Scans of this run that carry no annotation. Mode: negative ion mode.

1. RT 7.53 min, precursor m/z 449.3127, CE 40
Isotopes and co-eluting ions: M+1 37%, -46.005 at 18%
301.792 ... 1000; 260.029 ... 202; 297.333 ... 191; 67.899 ... 184; 126.981 ... 169; 136.129 ... 169

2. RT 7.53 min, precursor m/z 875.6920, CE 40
61.987 ... 1000; 78.958 ... 534; 815.666 ... 266; 168.042 ... 124; 122.984 ... 23

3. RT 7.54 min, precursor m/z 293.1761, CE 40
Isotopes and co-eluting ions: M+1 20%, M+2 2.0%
221.154 ... 1000; 236.105 ... 753; 220.146 ... 472; 193.159 ... 390; 293.177 ... 321; 136.088 ... 227; 192.114 ... 188; 249.187 ... 148; 96.959 ... 84; 71.013 ... 70; 205.123 ... 55; 177.091 ... 31; 220.170 ... 27; 283.962 ... 20

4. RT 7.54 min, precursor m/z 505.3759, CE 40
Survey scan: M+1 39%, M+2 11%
59.013 ... 1000; 445.354 ... 72; 301.811 ... 62; 301.770 ... 49; 146.859 ... 29; 471.275 ... 25

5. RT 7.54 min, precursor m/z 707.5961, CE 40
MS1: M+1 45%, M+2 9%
61.987 ... 1000; 59.013 ... 24

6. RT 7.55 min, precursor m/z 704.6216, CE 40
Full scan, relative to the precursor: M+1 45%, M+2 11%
644.600 ... 1000; 59.013 ... 799; 301.780 ... 306; 390.376 ... 239; 169.108 ... 80; 235.208 ... 73; 469.450 ... 68; 163.828 ... 59

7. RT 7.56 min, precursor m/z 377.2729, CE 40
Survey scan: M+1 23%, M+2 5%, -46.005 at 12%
301.797 ... 1000; 73.506 ... 355; 95.770 ... 337; 117.608 ... 336; 128.708 ... 327; 185.229 ... 327; 277.471 ... 308; 99.226 ... 296; 102.521 ... 288; 109.975 ... 272; 75.752 ... 271

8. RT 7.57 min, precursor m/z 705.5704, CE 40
59.012 ... 1000; 645.608 ... 387; 112.985 ... 106; 391.378 ... 93; 301.795 ... 88; 68.995 ... 72; 390.379 ... 44; 97.120 ... 37; 87.918 ... 32

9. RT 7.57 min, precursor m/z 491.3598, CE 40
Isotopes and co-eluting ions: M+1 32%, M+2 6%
301.788 ... 1000; 402.039 ... 251; 344.983 ... 220; 259.179 ... 216

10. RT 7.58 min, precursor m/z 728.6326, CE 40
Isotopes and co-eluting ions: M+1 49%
83.024 ... 1000; 301.807 ... 80; 61.987 ... 47; 310.731 ... 34; 57.089 ... 33; 166.888 ... 33; 652.358 ... 32; 630.500 ... 31; 281.245 ... 31; 719.808 ... 31; 55.038 ... 28

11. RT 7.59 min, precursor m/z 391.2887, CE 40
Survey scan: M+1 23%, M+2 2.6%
59.013 ... 1000; 301.783 ... 53; 331.267 ... 28; 301.822 ... 21

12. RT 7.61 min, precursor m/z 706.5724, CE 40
59.013 ... 1000; 646.610 ... 230; 112.985 ... 67; 68.994 ... 54; 308.378 ... 52; 390.375 ... 47

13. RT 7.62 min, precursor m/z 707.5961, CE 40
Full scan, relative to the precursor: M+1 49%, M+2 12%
61.987 ... 1000

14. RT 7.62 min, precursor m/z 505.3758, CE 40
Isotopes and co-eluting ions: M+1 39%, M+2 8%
59.013 ... 1000; 445.357 ... 89; 301.793 ... 46; 254.980 ... 25; 172.200 ... 23; 88.897 ... 22

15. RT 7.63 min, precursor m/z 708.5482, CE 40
61.987 ... 1000

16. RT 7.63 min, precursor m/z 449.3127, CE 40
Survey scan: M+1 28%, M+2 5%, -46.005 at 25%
301.794 ... 1000; 321.267 ... 544; 90.904 ... 468; 190.144 ... 452; 62.887 ... 446

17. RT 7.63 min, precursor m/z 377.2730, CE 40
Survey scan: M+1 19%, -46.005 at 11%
301.779 ... 1000; 301.812 ... 605; 268.702 ... 538; 147.841 ... 494; 337.875 ... 466; 213.922 ... 426

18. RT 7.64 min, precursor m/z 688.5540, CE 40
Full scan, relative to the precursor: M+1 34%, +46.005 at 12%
59.013 ... 1000; 301.784 ... 597; 645.599 ... 381; 63.908 ... 335; 210.897 ... 333; 375.336 ... 322; 57.935 ... 300; 240.174 ... 285

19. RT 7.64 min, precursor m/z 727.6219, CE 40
61.987 ... 1000; 301.810 ... 57; 301.767 ... 45

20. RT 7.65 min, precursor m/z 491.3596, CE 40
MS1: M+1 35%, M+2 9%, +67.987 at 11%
301.798 ... 1000; 225.953 ... 285; 186.834 ... 245; 301.762 ... 241; 77.977 ... 240; 97.940 ... 238

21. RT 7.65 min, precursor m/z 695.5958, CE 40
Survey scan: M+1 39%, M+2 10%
61.987 ... 1000; 301.787 ... 42

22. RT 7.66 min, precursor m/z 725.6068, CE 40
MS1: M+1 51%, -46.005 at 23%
61.987 ... 1000; 301.793 ... 39; 665.624 ... 30

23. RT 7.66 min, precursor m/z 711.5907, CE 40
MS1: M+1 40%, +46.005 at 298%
61.987 ... 1000; 665.626 ... 23

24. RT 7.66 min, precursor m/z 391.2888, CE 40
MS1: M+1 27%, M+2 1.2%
59.013 ... 1000; 301.778 ... 37; 331.267 ... 23

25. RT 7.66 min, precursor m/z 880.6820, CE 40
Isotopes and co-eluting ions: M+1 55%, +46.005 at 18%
303.234 ... 1000; 806.638 ... 369; 78.958 ... 111; 301.788 ... 105; 71.887 ... 81; 420.253 ... 81; 147.188 ... 79; 318.721 ... 78; 254.266 ... 76; 87.014 ... 74

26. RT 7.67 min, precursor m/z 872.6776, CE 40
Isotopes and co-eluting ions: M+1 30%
78.958 ... 1000; 812.659 ... 809; 337.310 ... 522; 363.327 ... 414; 335.295 ... 388; 61.987 ... 326; 367.358 ... 271; 798.657 ... 189; 168.041 ... 182; 785.618 ... 181; 301.803 ... 176; 152.995 ... 151; 432.322 ... 129; 281.249 ... 118; 503.340 ... 115; 76.067 ... 114; 92.038 ... 110

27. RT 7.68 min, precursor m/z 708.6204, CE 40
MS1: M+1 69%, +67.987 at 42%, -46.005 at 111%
61.987 ... 1000; 662.609 ... 421; 301.776 ... 109; 648.599 ... 94; 335.331 ... 86; 301.818 ... 57; 603.975 ... 37; 294.952 ... 35; 327.743 ... 31; 530.829 ... 30; 61.060 ... 28; 305.321 ... 27

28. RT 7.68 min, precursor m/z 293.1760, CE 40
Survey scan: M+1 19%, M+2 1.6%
221.154 ... 1000; 236.105 ... 820; 220.146 ... 530; 293.176 ... 430; 193.159 ... 414; 192.115 ... 198; 136.088 ... 180; 249.186 ... 141; 96.959 ... 96; 205.122 ... 72; 71.013 ... 70; 177.091 ... 36; 221.129 ... 27; 89.049 ... 26

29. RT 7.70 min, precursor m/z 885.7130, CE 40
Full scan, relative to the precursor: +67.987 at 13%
78.958 ... 1000; 825.686 ... 488; 61.987 ... 288; 168.042 ... 194; 811.664 ... 51; 301.801 ... 29; 88.003 ... 22

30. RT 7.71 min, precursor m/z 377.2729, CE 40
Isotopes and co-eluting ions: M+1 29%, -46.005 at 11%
301.797 ... 1000; 182.918 ... 299; 350.538 ... 272

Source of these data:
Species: Homo sapiens; Rickettsia parkeri
Instrument: Thermo Q Exactive HF hybrid Orbitrap
Preparation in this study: Cells washed in PBS, scraped, extracted in ice-cold methanol with internal lipid standards; HILIC metabolomics and lipidomics on Q Exactive HF, positive and negative mode separately, full MS-ddMS2.
Material: A549 cells
Strain: A549
Time: 4 days
Treatment: Rickettsia parkeri infection
Study: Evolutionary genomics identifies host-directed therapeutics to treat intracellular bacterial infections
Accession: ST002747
